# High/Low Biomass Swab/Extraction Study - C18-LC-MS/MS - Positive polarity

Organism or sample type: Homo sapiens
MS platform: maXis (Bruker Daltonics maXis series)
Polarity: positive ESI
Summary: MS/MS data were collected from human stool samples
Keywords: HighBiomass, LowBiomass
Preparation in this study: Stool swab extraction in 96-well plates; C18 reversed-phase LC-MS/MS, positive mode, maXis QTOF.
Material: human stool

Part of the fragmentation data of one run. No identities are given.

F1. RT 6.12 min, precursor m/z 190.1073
81.067(54)
97.993(57)
123.111(88)
126.979(48)
130.086(61)
147.967(61)
149.972(16)
150.106(49)
150.933(93)
162.874(30)
167.944(72)
167.989(78)
168.952(94)
172.090(100)
185.977(7)

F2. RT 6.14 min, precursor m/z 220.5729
105.033(100)
125.984(48)
144.988(48)
150.984(26)
152.061(63)
160.995(47)
163.128(42)
164.980(42)
178.141(39)
178.949(44)
178.994(37)
180.004(44)
185.051(40)
185.132(35)
197.016(39)
198.958(39)
200.056(43)
205.124(24)
209.066(90)
215.022(25)

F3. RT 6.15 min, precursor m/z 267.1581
105.033(23)
108.089(27)
122.992(24)
124.090(22)
143.079(24)
155.054(26)
160.987(28)
167.996(23)
172.099(57)
172.127(28)
173.101(35)
182.093(31)
191.139(26)
196.063(31)
198.958(24)
203.144(37)
204.188(24)
205.195(52)
212.144(26)
223.129(26)
227.129(36)
247.095(24)
249.138(26)
251.228(34)
253.717(29)
257.146(36)
261.021(26)
267.156(100)

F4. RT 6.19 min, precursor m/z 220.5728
105.033(93)
111.065(14)
134.017(13)
148.987(11)
159.013(12)
160.994(18)
161.093(8)
162.000(7)
163.080(17)
171.790(8)
179.005(45)
179.995(11)
180.129(8)
181.075(13)
190.771(7)
191.095(11)
197.013(44)
199.006(11)
200.058(22)
203.034(11)
209.003(10)
209.065(100)
209.139(9)
209.193(10)
210.083(11)
211.060(9)
215.024(26)
218.068(23)

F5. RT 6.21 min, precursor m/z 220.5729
105.033(100)
106.046(18)
125.077(12)
130.960(14)
145.101(14)
147.979(14)
160.990(47)
162.104(14)
163.074(16)
163.100(14)
172.936(13)
175.003(16)
179.004(45)
185.115(16)
188.100(17)
190.187(20)
197.012(29)
198.104(17)
199.913(12)
200.060(20)
204.183(15)
209.027(13)
209.064(76)
210.065(23)
215.025(50)
217.029(14)
218.065(24)
219.029(19)

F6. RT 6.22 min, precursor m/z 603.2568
133.077(6)
162.940(5)
225.147(5)
244.101(5)
245.080(7)
246.124(5)
257.069(5)
261.110(21)
262.111(8)
264.133(5)
273.064(7)
309.290(5)
337.135(6)
365.135(100)
366.138(52)
373.183(6)
387.150(5)
401.091(6)
405.134(7)
411.171(5)
437.248(5)
487.220(6)
525.328(5)
527.814(7)
559.021(6)
559.111(5)
567.216(6)
577.127(5)

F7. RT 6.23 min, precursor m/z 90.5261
79.020(100)
88.524(29)
90.524(38)

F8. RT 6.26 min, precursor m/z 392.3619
96.081(10)
107.045(15)
142.123(13)
149.065(13)
153.999(15)
159.121(13)
184.127(9)
185.132(9)
193.179(10)
223.209(10)
230.015(9)
233.125(11)
245.005(11)
278.944(9)
285.208(12)
294.209(9)
301.256(8)
314.286(9)
321.143(12)
344.897(8)
348.083(10)
349.356(16)
352.877(8)
362.124(9)
375.334(17)
377.343(14)
390.686(11)
392.365(100)

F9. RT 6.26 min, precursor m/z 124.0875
75.947(15)
98.934(12)
100.036(17)
121.039(10)
124.089(100)

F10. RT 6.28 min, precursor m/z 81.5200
79.018(100)

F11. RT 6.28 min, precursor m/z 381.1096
95.047(32)
123.117(19)
176.112(19)
203.107(20)
212.012(18)
212.212(25)
216.953(15)
234.085(23)
255.103(16)
256.260(24)
258.011(19)
271.156(34)
293.160(14)
295.035(25)
297.081(18)
298.824(21)
314.219(37)
338.334(18)
346.301(17)
348.291(9)
352.213(18)
355.095(16)
360.224(8)
362.265(18)
377.026(16)
378.267(23)
379.195(19)
381.108(100)

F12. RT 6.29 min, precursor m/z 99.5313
79.020(100)
88.021(35)
96.931(55)
97.005(67)
97.025(75)

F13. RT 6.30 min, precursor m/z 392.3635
109.033(8)
136.116(7)
167.037(7)
206.199(6)
225.042(6)
240.175(6)
252.256(7)
267.163(7)
277.064(7)
285.064(7)
291.094(8)
291.195(7)
301.117(9)
313.940(7)
323.932(6)
329.182(9)
332.236(6)
333.284(7)
335.108(5)
337.102(6)
342.074(8)
348.202(6)
349.353(18)
350.357(10)
362.117(8)
375.339(9)
381.902(8)
392.362(100)

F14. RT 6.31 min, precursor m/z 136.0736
123.933(25)
126.044(29)
127.942(23)
136.075(100)

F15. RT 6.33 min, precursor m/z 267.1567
83.924(23)
97.062(58)
97.099(61)
136.073(37)
148.851(10)
155.074(44)
156.916(98)
162.996(71)
167.114(61)
172.099(100)
173.106(64)
186.098(79)
186.114(57)
192.113(55)
203.885(45)
211.127(32)
212.143(88)
218.015(58)
226.097(51)
233.083(45)
233.119(14)
233.151(57)
240.051(58)
243.924(62)
249.149(67)
251.168(77)
257.044(80)
267.155(57)

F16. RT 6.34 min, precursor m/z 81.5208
79.017(100)

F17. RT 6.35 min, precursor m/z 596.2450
145.106(19)
254.101(44)
257.181(19)
266.118(29)
267.043(16)
271.081(16)
271.988(20)
295.199(14)
313.229(16)
363.200(15)
365.136(100)
366.137(30)
366.163(17)
367.166(16)
399.134(16)
405.174(15)
409.753(17)
433.142(18)
473.356(15)
481.214(15)
485.839(15)
495.298(17)
517.376(30)
553.339(15)
554.293(15)
557.232(18)
588.291(15)
594.276(20)

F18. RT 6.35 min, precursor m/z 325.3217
81.033(62)
103.076(51)
105.039(56)
109.106(68)
137.010(39)
139.114(69)
153.127(45)
200.034(46)
201.126(43)
212.088(40)
227.210(44)
229.066(49)
265.007(41)
267.063(56)
267.124(37)
267.170(38)
267.271(39)
268.273(40)
273.097(56)
275.158(43)
278.121(54)
279.050(44)
281.100(53)
287.017(37)
295.080(46)
295.124(71)
306.148(56)
325.317(100)

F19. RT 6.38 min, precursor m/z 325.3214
107.089(16)
123.042(24)
140.108(16)
141.091(21)
164.011(17)
199.149(16)
204.055(18)
210.899(19)
211.208(13)
221.102(14)
226.261(12)
227.204(20)
239.141(18)
241.100(11)
255.138(12)
258.046(18)
267.271(18)
275.155(20)
283.836(27)
285.282(27)
286.146(16)
307.245(15)
310.309(14)
313.162(16)
319.069(15)
323.174(14)
323.306(12)
325.322(100)

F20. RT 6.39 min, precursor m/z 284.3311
97.103(3)
101.061(4)
102.065(4)
121.100(3)
147.076(4)
153.129(3)
167.069(4)
168.133(3)
177.158(3)
179.138(3)
187.142(4)
189.050(4)
205.099(4)
208.182(3)
225.141(3)
228.131(4)
239.245(3)
244.984(3)
251.165(3)
253.258(3)
256.085(4)
264.011(3)
265.220(3)
265.256(4)
265.739(4)
268.162(4)
268.293(4)
284.333(100)

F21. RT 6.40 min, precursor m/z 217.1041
100.991(30)
105.031(12)
107.035(29)
115.998(9)
133.962(36)
134.010(21)
144.996(39)
145.027(21)
149.021(32)
151.941(29)
158.087(39)
160.992(15)
171.113(23)
172.095(35)
176.952(31)
179.005(37)
184.081(25)
188.002(29)
189.929(16)
195.051(52)
197.011(22)
197.824(34)
204.052(33)
207.055(39)
213.090(22)
215.101(14)
217.105(100)

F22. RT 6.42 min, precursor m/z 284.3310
105.037(5)
107.084(6)
118.883(3)
123.113(5)
125.097(4)
127.147(3)
137.133(5)
140.113(5)
159.809(5)
164.107(4)
165.064(4)
169.122(3)
175.155(6)
177.168(3)
177.213(3)
191.189(2)
192.083(4)
200.881(5)
213.189(5)
219.196(4)
238.213(3)
239.134(5)
245.055(6)
261.121(4)
264.958(4)
279.096(3)
282.688(2)
284.331(100)

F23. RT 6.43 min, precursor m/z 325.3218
85.099(21)
145.060(20)
185.023(23)
188.867(18)
203.113(33)
213.160(32)
226.091(21)
229.078(21)
233.061(20)
239.128(25)
240.131(30)
242.132(21)
248.055(23)
249.262(32)
255.170(25)
258.998(19)
265.104(21)
275.155(24)
276.138(26)
282.311(22)
287.148(37)
301.259(28)
302.025(19)
307.185(20)
323.159(24)
323.220(22)
323.309(19)
325.324(100)

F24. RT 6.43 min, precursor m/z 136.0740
133.534(46)
136.074(100)

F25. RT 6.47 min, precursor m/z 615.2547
189.048(8)
209.167(10)
227.201(8)
232.064(8)
267.062(10)
271.084(9)
289.241(11)
295.783(8)
301.142(31)
337.105(100)
337.152(10)
338.112(46)
339.098(8)
339.122(16)
348.280(10)
407.045(9)
409.652(9)
459.343(9)
501.115(10)
501.997(9)
515.132(10)
522.256(8)
523.170(9)
526.075(9)
578.193(11)
594.358(12)
613.388(8)
613.458(10)

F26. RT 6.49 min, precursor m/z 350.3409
97.101(11)
109.100(10)
114.090(10)
151.094(9)
175.150(11)
185.024(11)
192.105(11)
197.173(9)
199.101(8)
200.143(11)
207.177(11)
222.927(9)
233.074(8)
239.058(10)
240.233(13)
244.965(10)
263.991(11)
278.058(9)
289.208(9)
315.320(8)
321.247(8)
322.316(14)
327.042(8)
328.121(10)
332.229(8)
333.303(8)
336.311(15)
350.340(100)

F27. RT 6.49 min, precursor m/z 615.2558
125.133(8)
142.026(7)
189.050(8)
198.064(9)
215.019(8)
231.038(7)
268.947(9)
276.856(7)
327.200(8)
329.188(7)
337.104(100)
338.110(38)
339.110(9)
343.108(7)
344.115(9)
364.789(7)
367.166(8)
371.013(7)
376.320(7)
417.090(7)
440.176(7)
486.554(10)
491.346(8)
521.203(7)
522.561(7)
538.290(10)
605.520(7)
613.305(15)

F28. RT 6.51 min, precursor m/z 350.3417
85.097(8)
95.085(12)
111.121(12)
133.084(11)
133.125(11)
152.102(8)
170.012(9)
174.104(8)
179.005(12)
182.189(9)
184.208(8)
197.053(11)
225.935(9)
229.081(9)
238.219(12)
272.086(12)
283.063(10)
289.187(12)
293.133(11)
308.972(9)
309.073(13)
320.919(14)
322.281(11)
322.341(9)
323.967(9)
327.095(9)
331.265(8)
350.344(100)

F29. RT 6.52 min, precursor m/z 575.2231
149.021(21)
150.033(20)
159.103(20)
165.092(20)
172.095(22)
177.108(40)
188.979(24)
189.042(20)
200.011(20)
246.133(24)
261.106(54)
279.160(24)
296.683(25)
337.107(100)
365.139(43)
366.146(23)
387.952(27)
466.323(22)
468.240(20)
478.209(19)
497.411(25)
505.299(20)
527.029(21)
549.902(19)
552.497(22)
560.254(23)
571.880(21)
573.399(44)

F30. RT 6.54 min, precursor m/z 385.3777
133.084(12)
142.939(15)
156.078(13)
168.076(14)
214.067(12)
236.944(12)
255.243(15)
263.145(11)
277.110(14)
277.292(13)
288.103(21)
289.055(12)
291.321(24)
312.318(13)
324.135(12)
324.325(100)
325.328(20)
325.371(10)
330.274(22)
337.325(11)
339.226(18)
341.228(13)
343.200(11)
344.974(14)
357.226(10)
383.197(17)
383.273(17)
385.379(42)

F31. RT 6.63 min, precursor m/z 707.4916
112.079(4)
248.810(4)
254.101(5)
337.112(9)
338.107(7)
339.128(5)
355.275(4)
357.230(5)
364.216(4)
365.141(9)
366.138(6)
367.250(5)
390.958(4)
479.236(4)
511.562(4)
516.660(4)
559.139(5)
560.305(4)
578.351(4)
613.540(6)
668.347(5)
673.424(4)
682.400(5)
704.293(5)
705.480(10)
705.940(6)
705.988(4)
707.493(100)

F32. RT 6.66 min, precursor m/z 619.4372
128.019(3)
133.091(5)
144.080(4)
177.112(3)
186.112(3)
214.099(3)
221.145(4)
233.131(3)
261.108(3)
268.794(3)
276.165(4)
287.948(4)
337.102(4)
339.116(3)
343.237(3)
365.131(3)
418.147(3)
504.964(3)
505.791(4)
520.772(3)
525.853(3)
534.169(4)
585.440(3)
594.363(4)
617.368(3)
617.428(12)
617.504(3)
619.437(100)

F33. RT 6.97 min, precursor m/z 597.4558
113.136(56)
131.071(30)
133.087(67)
134.091(27)
177.110(64)
184.073(28)
219.120(27)
222.191(31)
254.094(26)
279.123(27)
283.166(29)
304.061(27)
337.110(33)
343.053(28)
355.084(30)
355.283(40)
365.135(69)
371.234(40)
411.126(25)
415.258(79)
416.250(40)
447.359(28)
480.246(27)
509.397(29)
551.357(30)
563.855(26)
575.533(27)
597.452(100)

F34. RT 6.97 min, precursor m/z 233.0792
87.047(40)
105.035(12)
121.100(3)
133.969(15)
148.076(14)
155.104(12)
169.124(15)
169.989(21)
172.098(42)
190.113(11)
198.042(11)
201.106(12)
209.070(18)
233.082(100)

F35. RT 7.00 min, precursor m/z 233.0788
87.042(25)
105.041(27)
116.076(28)
131.026(11)
147.001(30)
158.084(29)
172.094(29)
183.084(2)
207.119(20)
215.153(21)
231.129(30)
233.079(100)

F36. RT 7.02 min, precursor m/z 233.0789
96.917(19)
99.060(13)
130.090(11)
151.943(15)
157.947(17)
159.116(10)
172.098(42)
173.109(15)
174.099(7)
193.098(16)
193.129(26)
209.072(12)
220.240(20)
233.079(100)

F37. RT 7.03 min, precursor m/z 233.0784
123.071(16)
130.087(13)
149.077(7)
151.977(10)
158.012(12)
162.991(10)
163.072(17)
169.818(3)
172.095(39)
173.096(13)
174.107(12)
182.095(19)
187.123(3)
195.966(11)
200.059(16)
216.038(10)
216.096(14)
233.080(100)

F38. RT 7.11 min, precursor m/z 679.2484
205.081(10)
226.052(10)
234.085(11)
243.098(10)
298.164(14)
322.819(10)
337.105(73)
337.141(9)
343.229(9)
352.257(14)
358.215(11)
360.982(11)
361.323(10)
365.135(100)
365.207(17)
366.140(19)
368.443(10)
397.154(10)
448.242(11)
477.153(12)
503.080(10)
507.262(9)
534.954(12)
537.067(10)
626.380(9)
675.970(10)
676.962(12)
677.473(47)

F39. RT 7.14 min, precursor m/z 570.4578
122.059(23)
125.129(18)
133.086(35)
172.101(16)
177.110(21)
185.194(22)
223.156(21)
226.109(19)
238.987(21)
254.102(18)
256.092(18)
262.121(24)
267.167(30)
283.264(18)
291.141(18)
327.193(16)
337.108(100)
338.111(47)
339.117(20)
339.186(17)
393.340(18)
484.118(20)
487.458(17)
509.244(17)
530.788(19)
537.063(17)
553.432(31)
570.454(95)

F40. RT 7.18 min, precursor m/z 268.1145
85.103(32)
101.059(30)
111.084(21)
111.121(45)
153.129(56)
154.001(42)
171.173(27)
186.113(50)
186.951(17)
187.166(20)
193.165(22)
209.012(18)
209.116(29)
211.208(30)
221.150(40)
224.148(35)
226.249(18)
228.176(27)
229.219(75)
229.249(25)
232.039(13)
233.222(30)
239.150(23)
247.230(48)
251.162(46)
257.127(14)
259.129(23)
268.117(100)

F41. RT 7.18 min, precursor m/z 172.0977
87.043(30)
88.048(24)
94.904(27)
114.090(20)
115.116(21)
131.926(21)
149.942(15)
159.995(18)
161.987(39)
166.005(24)
172.101(100)

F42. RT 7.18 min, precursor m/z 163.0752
101.095(51)
105.031(71)
143.994(63)
145.070(65)
163.073(100)

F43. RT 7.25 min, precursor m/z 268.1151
97.109(55)
111.071(54)
111.086(49)
111.113(49)
112.075(57)
115.079(42)
135.082(37)
145.098(30)
155.066(42)
172.098(61)
175.113(22)
181.128(42)
184.099(28)
186.115(100)
191.073(42)
194.130(21)
198.061(50)
207.125(39)
208.127(28)
211.101(40)
211.202(49)
221.143(42)
229.228(41)
233.000(27)
233.076(60)
236.139(31)
243.997(62)
249.146(35)

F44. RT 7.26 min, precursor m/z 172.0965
84.960(7)
89.036(29)
109.100(38)
117.020(25)
153.129(53)
172.097(100)

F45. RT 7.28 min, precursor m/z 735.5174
173.145(12)
200.951(17)
307.000(11)
336.223(18)
337.106(14)
339.076(20)
378.330(16)
379.346(11)
380.341(17)
390.211(15)
391.020(12)
473.174(11)
477.100(14)
487.189(12)
498.009(11)
506.139(17)
523.129(18)
559.331(12)
615.426(12)
650.072(16)
650.457(13)
656.485(16)
694.329(12)
710.940(17)
725.299(15)
732.524(13)
732.572(20)
735.522(100)

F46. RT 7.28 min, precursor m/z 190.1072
87.047(45)
130.088(68)
131.089(42)
148.086(36)
149.954(44)
166.954(28)
185.042(34)
188.103(9)
190.105(100)

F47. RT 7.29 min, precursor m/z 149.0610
89.079(18)
100.001(2)
116.971(33)
129.046(26)
149.062(100)

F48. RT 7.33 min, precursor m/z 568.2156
117.093(17)
121.072(20)
147.112(16)
175.137(11)
223.081(10)
229.072(13)
251.123(10)
251.143(11)
252.133(11)
254.100(40)
255.101(13)
306.050(13)
317.243(10)
337.105(100)
338.109(23)
339.120(15)
353.247(10)
365.134(16)
366.127(15)
386.313(11)
390.270(17)
405.943(15)
470.066(10)
480.281(13)
514.354(11)
523.107(10)
533.338(12)
566.322(10)

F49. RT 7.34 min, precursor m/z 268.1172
95.086(33)
97.062(42)
101.059(44)
103.076(15)
109.100(41)
111.077(40)
116.992(46)
128.122(33)
157.096(33)
169.981(22)
172.097(78)
177.163(35)
186.105(64)
190.859(8)
190.878(6)
191.937(8)
195.048(36)
195.123(36)
203.138(100)
208.091(42)
212.148(56)
221.111(38)
221.152(31)
225.152(33)
229.213(35)
233.222(43)

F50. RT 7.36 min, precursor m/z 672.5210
89.058(29)
117.091(29)
133.083(35)
177.110(34)
179.114(26)
186.123(27)
196.127(25)
221.138(28)
261.105(28)
268.106(24)
301.155(23)
312.290(25)
325.217(26)
329.238(24)
331.164(29)
334.057(29)
337.106(27)
345.037(23)
372.093(31)
379.722(26)
413.209(24)
435.168(23)
460.805(25)
521.970(24)
655.504(84)
669.930(24)
670.461(32)
672.527(100)

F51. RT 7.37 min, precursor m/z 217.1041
85.039(13)
105.029(28)
158.080(23)
158.112(23)
177.089(17)
177.129(24)
195.046(19)
212.995(20)
215.016(15)
217.103(100)
